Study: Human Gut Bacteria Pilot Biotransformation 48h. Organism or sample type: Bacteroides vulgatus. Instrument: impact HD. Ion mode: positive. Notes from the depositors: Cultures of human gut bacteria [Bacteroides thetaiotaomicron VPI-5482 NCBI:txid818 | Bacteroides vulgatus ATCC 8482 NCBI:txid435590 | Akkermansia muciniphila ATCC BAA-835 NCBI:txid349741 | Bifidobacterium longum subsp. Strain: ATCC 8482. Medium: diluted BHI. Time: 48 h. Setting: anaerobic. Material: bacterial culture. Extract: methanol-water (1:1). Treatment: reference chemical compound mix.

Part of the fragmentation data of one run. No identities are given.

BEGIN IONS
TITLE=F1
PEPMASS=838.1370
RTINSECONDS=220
226.119 74
230.115 83
245.114 999
246.120 79
342.181 125
453.246 164
455.267 159
583.327 234
584.319 122
638.349 186
653.358 194
654.365 82
827.439 108
828.443 71
END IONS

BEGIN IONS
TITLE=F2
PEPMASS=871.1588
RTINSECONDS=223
227.102 181
340.167 154
342.187 96
344.181 999
345.188 200
376.221 98
453.246 169
455.272 228
473.277 741
474.276 389
583.325 593
584.330 183
653.361 322
654.370 135
END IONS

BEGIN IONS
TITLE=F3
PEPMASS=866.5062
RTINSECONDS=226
120.081 33
195.114 33
200.137 34
217.133 48
228.134 61
245.125 46
342.180 49
344.175 40
376.225 114
473.277 999
474.278 303
537.297 37
572.342 93
638.345 31
END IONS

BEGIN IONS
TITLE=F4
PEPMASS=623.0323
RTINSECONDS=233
289.943 64
331.955 114
351.959 98
393.972 192
413.978 134
415.973 141
455.988 191
457.985 58
475.993 213
477.989 366
540.007 962
541.010 108
558.016 378
623.033 999
END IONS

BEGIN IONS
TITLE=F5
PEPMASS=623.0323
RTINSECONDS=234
287.949 47
331.953 84
351.960 66
393.971 164
413.978 129
415.974 107
455.988 150
457.982 43
475.994 189
477.990 354
540.007 887
541.008 112
558.017 333
623.032 999
END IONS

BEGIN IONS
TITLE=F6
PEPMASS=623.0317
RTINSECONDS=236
289.944 71
331.954 91
351.960 81
393.971 198
413.977 143
415.972 130
455.988 203
457.984 65
475.994 240
477.990 375
540.006 895
541.008 110
558.016 340
623.031 999
END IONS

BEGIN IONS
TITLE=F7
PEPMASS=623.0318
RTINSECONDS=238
289.944 46
331.955 106
351.960 71
393.970 189
413.977 149
415.971 130
455.987 170
457.983 46
475.993 200
477.989 396
540.006 918
541.008 91
558.016 327
623.032 999
END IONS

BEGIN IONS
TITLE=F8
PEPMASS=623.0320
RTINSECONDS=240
289.944 53
331.955 110
351.961 91
353.956 47
393.970 170
413.978 125
415.971 127
455.988 180
475.994 196
477.990 369
540.005 969
541.010 88
558.016 334
623.031 999
END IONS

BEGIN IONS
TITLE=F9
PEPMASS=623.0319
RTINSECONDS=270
289.944 51
331.955 108
351.960 70
393.971 235
413.977 145
415.972 144
455.988 200
457.983 67
475.994 258
477.991 378
540.007 958
541.009 105
558.017 334
623.032 999
END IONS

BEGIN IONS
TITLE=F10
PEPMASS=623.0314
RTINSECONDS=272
289.944 66
331.954 93
351.961 90
393.971 201
395.968 45
413.978 123
415.973 124
455.987 152
475.994 217
477.990 313
540.006 899
541.008 83
558.016 329
623.033 999
END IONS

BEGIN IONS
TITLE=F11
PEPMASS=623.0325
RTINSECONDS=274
289.945 46
331.954 87
351.959 72
393.972 170
413.977 118
415.973 145
455.988 160
457.981 57
475.994 197
477.990 413
540.006 923
541.008 116
558.017 316
623.033 999
END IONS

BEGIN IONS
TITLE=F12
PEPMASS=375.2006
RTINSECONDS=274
147.083 46
155.018 63
195.083 46
197.070 40
211.082 213
287.122 47
302.130 59
319.137 81
343.174 586
344.174 115
358.199 820
359.204 272
360.203 86
375.199 999
END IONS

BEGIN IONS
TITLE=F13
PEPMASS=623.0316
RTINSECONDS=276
289.946 64
331.954 96
351.960 66
393.972 197
413.976 143
415.972 153
455.987 183
457.984 61
475.994 215
477.989 386
540.005 999
541.007 102
558.017 352
623.032 999
END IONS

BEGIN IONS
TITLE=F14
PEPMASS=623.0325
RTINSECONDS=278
289.944 53
331.956 92
351.961 93
353.958 54
393.972 224
413.977 119
415.973 122
455.989 172
475.995 210
477.989 395
540.007 948
541.009 131
558.018 344
623.032 999
END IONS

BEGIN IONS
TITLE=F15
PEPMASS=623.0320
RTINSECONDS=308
289.942 50
331.954 100
351.961 78
353.957 52
393.971 198
413.977 104
415.973 112
455.987 173
475.993 201
477.989 396
540.006 930
541.010 100
558.016 342
623.032 999
END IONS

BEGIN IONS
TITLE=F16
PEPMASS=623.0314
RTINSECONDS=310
289.942 53
331.954 93
351.962 79
353.958 57
393.972 177
413.978 149
415.973 132
455.987 167
475.994 228
477.990 379
540.006 958
541.011 92
558.017 299
623.033 999
END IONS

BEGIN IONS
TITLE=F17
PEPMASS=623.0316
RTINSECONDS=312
289.944 53
331.953 94
351.960 78
393.971 177
413.979 128
415.972 134
455.987 180
457.984 63
475.994 218
477.990 363
540.006 949
541.008 81
558.017 341
623.032 999
END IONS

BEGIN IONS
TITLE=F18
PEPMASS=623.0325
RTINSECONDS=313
289.943 50
331.955 88
351.962 78
393.973 160
413.978 134
415.974 121
455.989 138
457.985 47
475.994 205
477.990 363
540.006 857
541.010 108
558.016 303
623.032 999
END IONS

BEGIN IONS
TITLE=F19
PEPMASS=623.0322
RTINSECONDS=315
289.944 62
331.954 101
351.963 81
393.973 222
413.978 170
415.974 130
455.987 176
457.985 58
475.993 216
477.989 430
540.007 987
541.010 91
558.016 335
623.032 999
END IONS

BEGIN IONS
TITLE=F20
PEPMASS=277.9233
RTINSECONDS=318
105.069 56
107.967 246
117.070 72
149.024 999
191.086 74
218.122 56
233.137 116
234.134 49
END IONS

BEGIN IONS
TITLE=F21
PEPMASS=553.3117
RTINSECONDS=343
79.021 40
107.967 116
229.160 41
251.048 179
252.047 53
307.108 610
308.115 76
363.174 999
364.180 256
419.238 225
420.238 66
475.295 54
550.630 46
551.356 44
END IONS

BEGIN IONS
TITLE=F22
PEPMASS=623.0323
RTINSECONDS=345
289.944 61
331.956 98
351.961 66
353.956 49
393.972 170
413.976 121
415.973 128
455.988 132
475.993 186
477.989 332
540.006 902
541.010 82
558.016 338
623.032 999
END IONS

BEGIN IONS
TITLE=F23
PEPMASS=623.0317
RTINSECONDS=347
269.938 44
289.942 53
331.954 79
351.961 69
393.970 160
413.978 147
415.975 114
455.987 177
475.993 194
477.989 334
540.006 946
541.010 124
558.017 337
623.033 999
END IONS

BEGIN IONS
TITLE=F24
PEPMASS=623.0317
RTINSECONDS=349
331.953 79
351.960 70
353.956 56
393.973 187
413.976 98
415.973 154
455.989 174
457.982 49
475.995 205
477.990 339
540.006 863
541.008 96
558.017 300
623.033 999
END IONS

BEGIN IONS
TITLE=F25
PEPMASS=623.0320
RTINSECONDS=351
289.942 56
331.954 79
351.960 63
393.970 207
413.975 170
415.971 106
455.989 191
457.984 64
475.993 198
477.990 372
540.005 843
541.008 116
558.016 322
623.032 999
END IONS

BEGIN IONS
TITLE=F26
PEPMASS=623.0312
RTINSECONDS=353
331.953 69
351.961 74
393.970 181
395.966 42
413.977 93
415.973 111
455.987 171
457.984 45
475.995 171
477.989 351
540.007 793
541.009 77
558.017 322
623.033 999
END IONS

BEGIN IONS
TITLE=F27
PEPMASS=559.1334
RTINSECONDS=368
107.967 173
176.064 56
226.042 47
245.117 45
337.107 47
559.131 999
END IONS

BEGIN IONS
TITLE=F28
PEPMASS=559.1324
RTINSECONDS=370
107.967 39
223.064 57
227.036 39
300.067 37
301.060 83
301.208 74
355.069 45
357.073 52
519.259 67
559.131 999
END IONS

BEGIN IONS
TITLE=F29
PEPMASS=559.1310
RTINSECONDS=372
93.080 53
107.969 118
135.002 52
176.066 73
196.995 68
223.061 71
225.061 62
301.215 79
357.070 90
519.263 95
520.269 55
559.131 999
END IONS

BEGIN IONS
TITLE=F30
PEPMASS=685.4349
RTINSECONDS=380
520.268 95
622.023 122
685.433 999
END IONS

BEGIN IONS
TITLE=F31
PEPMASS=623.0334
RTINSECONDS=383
289.944 76
331.956 102
351.962 60
353.955 52
393.970 202
413.978 118
415.974 104
455.987 159
475.996 210
477.989 300
540.006 916
541.008 88
558.014 286
623.031 999
END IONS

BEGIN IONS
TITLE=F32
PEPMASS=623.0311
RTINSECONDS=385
289.945 54
331.953 103
351.963 100
353.956 64
393.971 144
413.978 123
415.973 123
455.987 228
475.994 206
477.990 382
540.006 974
541.011 113
558.016 377
623.032 999
END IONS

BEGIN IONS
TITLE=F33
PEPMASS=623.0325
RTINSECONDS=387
289.945 68
331.952 65
351.961 84
393.971 204
413.978 141
415.971 117
455.988 180
457.982 82
475.995 241
477.990 361
540.006 999
541.006 110
558.017 369
623.032 997
END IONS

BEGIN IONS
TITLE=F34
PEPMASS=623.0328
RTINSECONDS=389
289.944 63
331.953 84
351.960 58
373.965 43
393.971 190
413.977 104
415.973 146
455.987 172
475.993 182
477.989 363
540.005 851
541.009 116
558.017 342
623.032 999
END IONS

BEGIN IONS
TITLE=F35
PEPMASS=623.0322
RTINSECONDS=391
331.952 80
351.961 75
353.954 59
393.970 165
413.977 134
415.973 125
455.987 189
457.986 73
475.995 200
477.989 389
540.006 939
541.008 98
558.016 358
623.032 999
END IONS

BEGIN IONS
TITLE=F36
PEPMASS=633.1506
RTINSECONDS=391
107.966 40
223.065 62
224.063 41
225.064 45
287.009 43
299.068 70
301.063 44
355.072 84
356.075 44
357.067 100
358.068 42
360.031 43
373.105 65
633.151 999
END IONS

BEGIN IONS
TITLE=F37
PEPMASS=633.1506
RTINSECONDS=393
107.968 109
223.064 101
225.044 56
285.007 88
288.009 66
299.064 206
301.054 69
355.065 94
356.071 61
357.067 112
361.030 46
431.086 47
631.454 62
633.149 999
END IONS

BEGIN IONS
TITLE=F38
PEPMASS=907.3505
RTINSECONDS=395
247.164 29
907.349 999
END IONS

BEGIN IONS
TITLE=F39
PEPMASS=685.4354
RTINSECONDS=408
107.971 17
209.085 13
269.869 21
271.120 14
284.812 27
359.026 15
685.437 999
END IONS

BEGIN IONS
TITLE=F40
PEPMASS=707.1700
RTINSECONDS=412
184.890 37
223.067 63
285.013 53
299.062 83
301.058 45
355.073 120
356.071 42
357.070 100
359.032 40
360.041 58
361.028 90
373.100 42
431.087 62
707.169 999
END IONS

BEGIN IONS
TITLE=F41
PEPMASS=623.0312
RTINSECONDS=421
289.943 41
331.954 102
351.963 70
393.972 154
413.976 146
415.973 143
455.987 197
457.986 47
475.991 197
477.988 348
540.006 914
541.007 84
558.016 297
623.031 999
END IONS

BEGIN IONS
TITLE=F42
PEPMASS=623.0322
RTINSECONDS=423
331.954 66
351.960 57
393.969 152
413.976 93
415.972 117
455.989 134
457.986 43
475.994 152
477.988 287
478.982 39
540.006 801
541.010 68
558.014 281
623.031 999
END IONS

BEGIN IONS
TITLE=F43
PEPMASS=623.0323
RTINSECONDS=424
291.939 58
331.953 94
333.951 45
351.961 71
393.970 145
413.976 92
415.974 129
455.989 153
475.995 218
477.990 313
540.006 865
541.009 62
558.017 322
623.033 999
END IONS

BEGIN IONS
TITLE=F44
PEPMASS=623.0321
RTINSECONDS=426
329.960 40
331.957 83
351.959 63
393.970 149
413.982 96
415.973 127
455.988 186
457.978 56
475.996 200
477.988 349
540.005 814
541.012 95
558.018 273
623.032 999
END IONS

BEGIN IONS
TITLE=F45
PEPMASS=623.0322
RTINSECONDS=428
289.945 68
331.953 122
351.962 113
393.972 220
413.978 176
415.974 114
455.988 191
457.981 71
475.993 228
477.990 410
540.006 900
541.008 104
558.017 337
623.032 999
END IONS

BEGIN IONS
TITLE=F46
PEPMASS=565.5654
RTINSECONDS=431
176.066 47
184.887 87
281.296 155
282.279 999
283.281 157
284.819 66
299.309 261
300.306 47
309.325 124
310.311 917
311.316 213
327.339 169
328.341 72
565.567 56
END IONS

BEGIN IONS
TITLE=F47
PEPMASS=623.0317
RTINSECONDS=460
176.065 88
289.947 90
290.927 114
351.961 103
393.969 177
413.980 94
415.967 147
455.990 93
475.990 173
477.987 372
540.005 901
541.010 138
558.012 435
623.032 999
END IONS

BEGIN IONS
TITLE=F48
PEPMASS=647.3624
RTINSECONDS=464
107.967 36
123.045 31
184.891 27
196.997 29
337.227 25
559.517 42
592.510 21
608.421 100
609.406 24
645.424 28
647.364 999
END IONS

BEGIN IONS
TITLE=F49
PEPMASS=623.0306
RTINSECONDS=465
107.967 129
196.994 128
197.079 65
331.955 142
393.972 190
413.975 147
415.974 133
455.987 201
475.995 184
477.987 323
540.006 891
541.014 117
558.019 434
623.030 999
END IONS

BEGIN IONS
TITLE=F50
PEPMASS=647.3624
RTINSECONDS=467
107.968 44
176.064 74
195.104 40
237.108 38
271.122 37
351.217 33
559.512 56
587.569 49
608.424 250
609.437 50
645.324 39
645.417 37
645.536 54
647.365 999
END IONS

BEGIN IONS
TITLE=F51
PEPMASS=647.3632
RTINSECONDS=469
80.949 28
107.968 111
123.044 27
132.991 27
184.891 48
195.101 30
196.994 27
197.081 31
608.422 437
609.422 98
610.431 28
644.525 33
645.551 37
647.364 999
END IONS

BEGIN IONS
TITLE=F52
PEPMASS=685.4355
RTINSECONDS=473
519.261 7
685.436 999
END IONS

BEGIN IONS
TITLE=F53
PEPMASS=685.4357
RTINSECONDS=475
685.436 999
END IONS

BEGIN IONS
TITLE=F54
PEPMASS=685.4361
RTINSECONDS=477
685.436 999
685.564 6
END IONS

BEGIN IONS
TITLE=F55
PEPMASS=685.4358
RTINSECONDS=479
685.435 999
END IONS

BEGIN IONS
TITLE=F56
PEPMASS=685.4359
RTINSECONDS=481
685.436 999
END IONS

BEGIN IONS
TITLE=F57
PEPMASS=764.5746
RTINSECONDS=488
100.112 31
101.071 88
102.128 519
103.133 65
175.034 35
176.067 35
253.147 26
685.433 999
686.438 296
687.432 43
761.422 34
END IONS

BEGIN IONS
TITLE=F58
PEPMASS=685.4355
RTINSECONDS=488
685.435 999
END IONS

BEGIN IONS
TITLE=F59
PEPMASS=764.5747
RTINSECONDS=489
100.113 28
101.073 26
102.128 645
103.131 33
104.994 23
107.967 25
176.066 29
196.994 23
197.080 24
551.324 39
685.437 999
686.435 335
687.449 42
703.450 24
END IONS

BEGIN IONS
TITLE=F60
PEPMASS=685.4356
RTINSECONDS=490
685.436 999
END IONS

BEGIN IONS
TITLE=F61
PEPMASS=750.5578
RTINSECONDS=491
84.083 60
86.097 353
88.113 999
89.116 105
495.257 71
551.328 83
552.337 59
607.396 148
608.392 100
663.448 110
664.463 63
685.436 355
686.438 149
687.436 36
END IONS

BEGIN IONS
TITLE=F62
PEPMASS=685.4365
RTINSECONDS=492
685.436 999
END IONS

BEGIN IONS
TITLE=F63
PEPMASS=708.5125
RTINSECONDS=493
123.042 44
176.065 47
196.993 75
439.207 103
495.268 511
496.269 181
551.330 726
552.331 272
553.340 92
607.390 999
608.395 405
663.456 719
664.458 285
665.452 128
END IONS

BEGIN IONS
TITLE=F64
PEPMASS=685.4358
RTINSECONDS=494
685.436 999
END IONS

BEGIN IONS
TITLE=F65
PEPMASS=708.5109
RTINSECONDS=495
176.066 103
439.210 168
440.210 66
495.264 632
496.270 321
551.329 999
552.334 418
553.340 79
607.392 868
608.398 403
609.394 117
663.454 798
664.459 387
665.473 65
END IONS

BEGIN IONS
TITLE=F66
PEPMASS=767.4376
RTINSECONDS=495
102.128 312
685.436 999
686.438 416
687.441 80
END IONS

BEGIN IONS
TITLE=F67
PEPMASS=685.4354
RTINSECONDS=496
685.435 999
END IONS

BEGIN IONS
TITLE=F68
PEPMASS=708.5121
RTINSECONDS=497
439.203 90
495.264 799
496.267 204
551.328 999
552.333 465
553.334 113
607.392 985
608.396 428
609.408 63
663.455 863
664.458 440
665.463 94
687.475 66
705.529 65
END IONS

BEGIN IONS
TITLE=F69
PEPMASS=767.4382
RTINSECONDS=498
102.129 284
103.131 22
685.435 999
686.440 383
687.441 72
END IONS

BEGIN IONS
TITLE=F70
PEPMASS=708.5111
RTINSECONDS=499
439.204 135
495.266 589
496.268 256
551.327 999
552.333 343
553.341 72
607.392 881
608.393 393
663.454 696
664.459 395
665.467 154
705.460 38
705.502 40
708.510 49
END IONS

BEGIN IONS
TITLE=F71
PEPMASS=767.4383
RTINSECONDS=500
102.128 261
685.436 999
686.439 399
687.442 104
END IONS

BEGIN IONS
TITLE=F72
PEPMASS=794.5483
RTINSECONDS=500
130.160 127
132.102 320
132.138 310
439.198 70
495.267 468
496.271 190
551.329 941
552.334 332
607.391 999
608.394 479
609.398 139
663.456 935
664.457 528
665.464 135
END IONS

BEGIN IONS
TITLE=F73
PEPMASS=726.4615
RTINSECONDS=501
685.435 999
686.438 490
687.442 116
END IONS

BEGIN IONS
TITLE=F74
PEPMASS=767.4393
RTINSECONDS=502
102.128 258
685.435 999
686.440 359
687.442 87
END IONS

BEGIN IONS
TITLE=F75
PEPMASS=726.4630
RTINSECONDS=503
685.436 999
686.439 496
687.443 117
END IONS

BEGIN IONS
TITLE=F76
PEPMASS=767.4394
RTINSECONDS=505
102.128 250
103.132 52
685.435 999
686.439 390
687.444 101
703.445 30
END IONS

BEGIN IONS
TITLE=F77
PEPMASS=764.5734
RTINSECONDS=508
101.070 33
102.092 21
102.128 480
103.130 50
495.268 22
551.322 27
663.450 25
685.436 999
686.440 272
687.444 66
END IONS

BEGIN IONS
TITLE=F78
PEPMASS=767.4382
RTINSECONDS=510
102.129 262
103.132 23
685.436 999
686.438 381
687.442 89
END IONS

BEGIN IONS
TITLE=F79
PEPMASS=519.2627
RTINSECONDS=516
123.041 28
175.034 24
176.070 40
185.901 20
223.101 24
237.109 27
251.135 23
419.274 21
437.189 30
461.355 24
517.371 109
519.262 999
END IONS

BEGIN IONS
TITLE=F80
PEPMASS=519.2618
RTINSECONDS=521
123.043 43
176.066 34
177.018 26
193.084 28
209.078 28
251.129 40
335.185 32
517.263 35
517.375 57
519.263 999
END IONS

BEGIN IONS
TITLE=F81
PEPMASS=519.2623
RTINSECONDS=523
162.049 30
175.036 30
176.066 81
193.081 27
231.099 27
251.131 27
517.274 31
517.365 95
519.261 999
END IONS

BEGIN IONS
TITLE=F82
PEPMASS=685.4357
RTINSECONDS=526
685.435 999
END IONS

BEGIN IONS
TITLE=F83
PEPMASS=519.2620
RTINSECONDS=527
107.967 36
123.043 39
176.064 74
211.094 36
267.157 31
321.204 34
333.164 32
435.198 39
459.294 32
517.323 45
517.373 96
519.262 999
END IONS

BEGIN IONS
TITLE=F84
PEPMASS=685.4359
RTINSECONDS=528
685.436 999
END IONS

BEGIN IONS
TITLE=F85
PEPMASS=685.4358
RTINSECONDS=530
685.436 999
END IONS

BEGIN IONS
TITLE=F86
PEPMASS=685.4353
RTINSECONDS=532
685.435 999
END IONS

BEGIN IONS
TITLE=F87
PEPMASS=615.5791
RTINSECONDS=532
123.041 27
137.060 38
176.067 34
237.103 23
267.122 26
272.971 19
283.115 24
612.412 19
612.908 20
613.562 23
615.583 999
END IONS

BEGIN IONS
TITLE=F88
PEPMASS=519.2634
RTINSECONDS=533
123.042 49
163.001 28
176.066 141
196.994 31
209.082 36
283.111 27
517.373 91
519.262 999
END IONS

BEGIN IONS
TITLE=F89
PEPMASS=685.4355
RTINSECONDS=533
685.435 999
END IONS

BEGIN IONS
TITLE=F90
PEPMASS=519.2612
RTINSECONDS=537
105.068 33
107.967 33
162.051 28
176.063 48
196.993 66
197.080 35
209.084 31
221.117 26
293.138 26
449.199 29
517.373 86
519.262 999
END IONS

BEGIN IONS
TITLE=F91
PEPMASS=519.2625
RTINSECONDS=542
102.128 23
123.042 49
137.057 23
176.066 46
197.076 18
237.113 36
517.357 38
519.262 999
END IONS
